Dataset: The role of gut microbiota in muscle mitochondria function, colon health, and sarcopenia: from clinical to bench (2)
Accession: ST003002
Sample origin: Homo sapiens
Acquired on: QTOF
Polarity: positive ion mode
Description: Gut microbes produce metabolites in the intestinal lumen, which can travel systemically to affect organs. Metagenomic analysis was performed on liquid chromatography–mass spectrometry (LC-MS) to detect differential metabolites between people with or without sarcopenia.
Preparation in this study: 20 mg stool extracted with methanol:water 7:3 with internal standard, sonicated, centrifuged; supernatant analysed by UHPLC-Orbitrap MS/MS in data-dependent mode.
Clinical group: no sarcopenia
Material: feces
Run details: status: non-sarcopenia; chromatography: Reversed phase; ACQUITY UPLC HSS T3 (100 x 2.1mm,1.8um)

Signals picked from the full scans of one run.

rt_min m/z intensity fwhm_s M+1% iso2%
11.39 185.115 8.8e2 12 - -
11.40 705.424 4.9e2 3 - -
11.40 226.180 4.7e2 2 - -
11.40 658.508 3.1e2 29 - -
11.41 468.389 3.6e2 24 - -
11.41 394.353 3.4e2 18 - -
11.42 227.126 1.4e3 14 - -
11.42 382.331 4.1e2 2 - -
11.43 87.044 4.2e2 15 - -
11.44 415.320 9.3e2 16 - -
11.44 130.108 3.2e2 9 - -
11.46 592.267 1.2e3 3 - -
11.46 130.159 3.6e2 19 - -
11.48 107.967 3.6e2 11 - -
11.49 556.441 2.7e2 5 - -
11.51 701.392 5.1e2 3 - -
11.52 664.456 4.2e2 9 - -
11.54 165.091 1.4e3 3 - -
11.54 575.465 3.8e2 5 - -
11.55 226.180 4.7e2 3 - -
11.55 557.454 3.2e2 5 - -
11.56 597.448 7.3e2 6 43 -
11.56 244.190 4.7e2 2 - -
11.56 430.330 2.9e2 2 - -
11.57 408.308 4.2e2 3 - -
11.57 279.232 3.5e2 9 - -
11.58 228.196 5.7e2 3 - -
11.59 417.336 3.4e2 7 - -
11.59 455.314 1.3e3 7 28 -
11.59 663.453 9.4e2 12 - -
11.60 227.126 8.7e2 4 - -
11.60 397.349 2.8e2 3 - -
11.61 185.115 7.0e2 3 - -
11.61 418.342 5.0e2 4 - -
11.63 354.337 1.1e3 4 - -
11.63 396.346 7.8e2 8 - -
11.63 529.889 3.4e2 23 - -
11.66 457.348 4.7e2 23 - -
11.66 446.371 3.0e2 2 - -
11.69 334.310 3.6e2 4 - -
11.69 531.386 3.6e2 10 - -
11.72 689.495 9.8e2 6 50 -
11.72 413.324 3.9e2 13 - -
11.72 628.497 3.1e2 4 - -
11.73 685.434 9.2e2 7 - -
11.73 627.494 4.6e2 9 - -
11.73 501.373 3.4e2 11 - -
11.74 399.308 4.1e2 13 - -
11.76 429.334 6.0e2 3 - -
11.77 610.182 4.5e2 3 - -
11.77 570.456 3.8e2 5 - -
11.77 354.336 3.5e2 2 - -
11.78 526.430 3.7e2 2 - -
11.78 130.159 3.0e2 3 - -
11.80 393.298 1.4e3 3 - -
11.80 483.344 3.3e2 5 - -
11.81 575.410 3.4e2 9 - -
11.82 686.438 3.8e2 12 - -
11.82 667.452 3.1e2 3 - -
11.83 593.274 4.4e2 3 - -
11.84 130.108 2.6e2 3 - -
11.87 664.457 3.4e2 9 - -
11.88 610.182 8.1e2 10 59 39
11.89 482.405 3.6e2 17 - -
11.90 570.456 4.0e2 13 - -
11.91 438.378 3.3e2 7 - -
11.93 158.964 3.7e2 19 - -
11.94 380.352 3.5e2 2 - -
11.94 470.331 3.1e2 5 - -
11.96 429.335 7.7e2 9 - -
11.97 526.430 4.2e2 13 - -
12.01 614.483 3.3e2 6 - -
12.04 529.889 1.3e3 4 40 -
12.04 130.159 5.1e2 16 - -
12.04 487.360 4.2e2 6 - -
12.05 570.916 7.6e2 4 - -
12.05 527.893 2.6e2 2 - -
12.06 455.313 9.1e2 2 - -
12.06 531.385 3.1e2 3 - -
12.06 501.375 2.8e2 2 - -
12.07 80.948 1.1e3 3 - -
12.07 381.297 8.9e2 4 - -
12.07 457.350 4.4e2 6 - -
12.08 130.108 1.7e3 4 - -
12.08 327.227 4.7e2 3 - -
12.08 158.964 4.2e2 8 - -
12.08 229.140 2.9e2 4 - -
12.08 184.889 5.4e2 2 - -
12.09 491.232 4.6e2 2 - -
12.09 409.230 3.4e2 2 - -
12.13 247.004 1.5e3 2 - -
12.13 278.954 7.9e2 2 - -
12.13 82.998 1.1e3 2 - -
12.13 404.993 1.0e3 2 - -
12.13 480.979 8.7e2 2 - -
12.13 436.943 6.0e2 11 - -
12.14 282.013 9.4e2 2 - -
12.14 578.958 7.5e2 8 - -
12.14 141.040 5.6e2 2 - -
12.15 556.964 7.0e2 2 - -
12.15 354.941 6.8e2 12 - -
12.16 260.957 1.5e3 5 - -
12.16 457.283 9.2e2 5 - -
12.16 418.946 7.4e2 4 - -
12.16 175.028 6.3e2 7 - -
12.16 102.969 6.0e2 9 - -
12.16 512.929 4.5e2 4 - -
12.16 576.933 4.2e2 2 - -
12.16 555.250 3.0e2 2 - -
12.17 730.930 1.3e3 3 - -
12.17 315.007 1.1e3 5 - -
12.17 654.944 1.1e3 4 - -
12.17 187.065 7.4e2 9 - -
12.17 590.914 5.7e2 4 - -
12.17 434.922 4.2e2 4 - -
12.17 532.926 3.4e2 3 - -
12.18 159.970 1.5e3 9 - -
12.18 276.933 1.1e3 5 - -
12.18 315.963 6.9e2 5 - -
12.18 345.053 3.3e2 3 - -
12.18 514.929 2.7e2 5 - -
12.18 432.926 1.4e3 4 - -
12.18 158.997 1.3e3 8 - -
12.19 356.940 8.3e2 7 - -
12.19 199.001 6.7e2 7 - -
12.19 374.938 6.0e2 9 - -
12.19 358.936 2.7e2 3 - -
12.20 141.005 3.5e2 7 - -
12.23 100.957 3.3e2 9 - -
12.24 502.973 3.6e2 7 - -
12.24 216.950 3.6e2 10 - -
12.26 456.941 4.0e2 8 - -
12.28 344.984 6.2e2 9 - -
12.28 278.955 3.7e2 10 - -
12.30 104.993 1.1e3 11 - -
12.32 94.041 4.9e2 8 - -
12.36 272.937 3.1e2 4 - -
12.39 80.948 5.7e2 5 - -
12.39 115.957 4.6e2 3 - -
12.40 74.932 6.2e2 3 - -
12.42 87.044 8.4e2 16 - -
12.42 193.973 3.4e2 5 - -
12.42 107.070 5.3e2 12 - -
12.43 89.060 4.6e2 20 - -
12.43 130.109 4.5e2 33 - -
12.43 107.967 4.2e2 17 - -
12.44 163.133 1.2e3 15 - -
12.45 205.143 3.9e2 11 - -
12.45 177.948 2.4e2 3 - -
12.48 180.978 1.5e3 14 - -
12.48 338.967 4.2e2 6 - -
12.48 262.981 3.8e2 5 - -
12.49 130.159 2.6e2 10 - -
12.51 104.993 6.7e2 14 - -
12.56 175.028 3.7e2 12 - -
12.58 159.992 4.3e2 12 - -
12.61 82.998 3.9e2 9 - -
12.61 74.932 3.2e2 14 - -
12.75 94.041 5.2e2 54 - -
12.76 142.938 4.1e2 31 - -
12.77 136.922 1.1e3 29 - -
12.80 159.992 3.2e2 7 - -
12.84 218.974 4.6e2 15 - -
12.84 194.963 4.1e2 16 - -
12.86 87.938 6.6e2 17 - -
12.87 130.966 2.9e2 13 - -
12.93 116.438 4.4e2 27 - -
12.93 74.932 2.8e2 3 - -
12.96 108.451 2.2e2 4 - -
12.97 164.920 2.5e2 7 - -
12.98 144.982 7.8e2 39 - -
13.02 154.978 4.8e2 7 - -
13.03 56.966 3.1e2 3 - -
13.05 194.962 3.5e2 10 - -
13.05 74.932 3.3e2 7 - -
13.05 218.974 3.1e2 8 - -
13.06 234.890 3.2e2 14 - -
13.07 81.938 3.4e2 9 - -
13.10 90.936 3.4e2 23 - -
13.11 141.006 3.1e2 4 - -
13.12 164.920 2.5e2 3 - -
13.13 85.944 3.1e2 6 - -
13.19 81.938 3.1e2 6 - -
13.19 100.076 2.8e2 6 - -
13.20 108.962 5.3e2 59 - -
13.20 81.070 2.7e2 5 - -
13.25 130.966 3.4e2 9 - -
13.25 86.061 2.6e2 2 - -
13.29 115.955 4.2e2 7 - -
13.31 98.962 1.1e3 55 - -
13.33 86.061 3.1e2 7 - -
13.34 126.999 2.9e2 6 - -
13.35 99.925 4.3e2 17 - -
13.35 229.918 3.1e2 6 - -
13.35 90.936 2.7e2 6 - -
13.37 100.957 4.0e2 39 - -
13.37 130.966 3.0e2 5 - -
13.41 56.966 3.2e2 11 - -
13.41 194.962 2.7e2 3 - -
13.45 100.973 3.6e2 6 - -
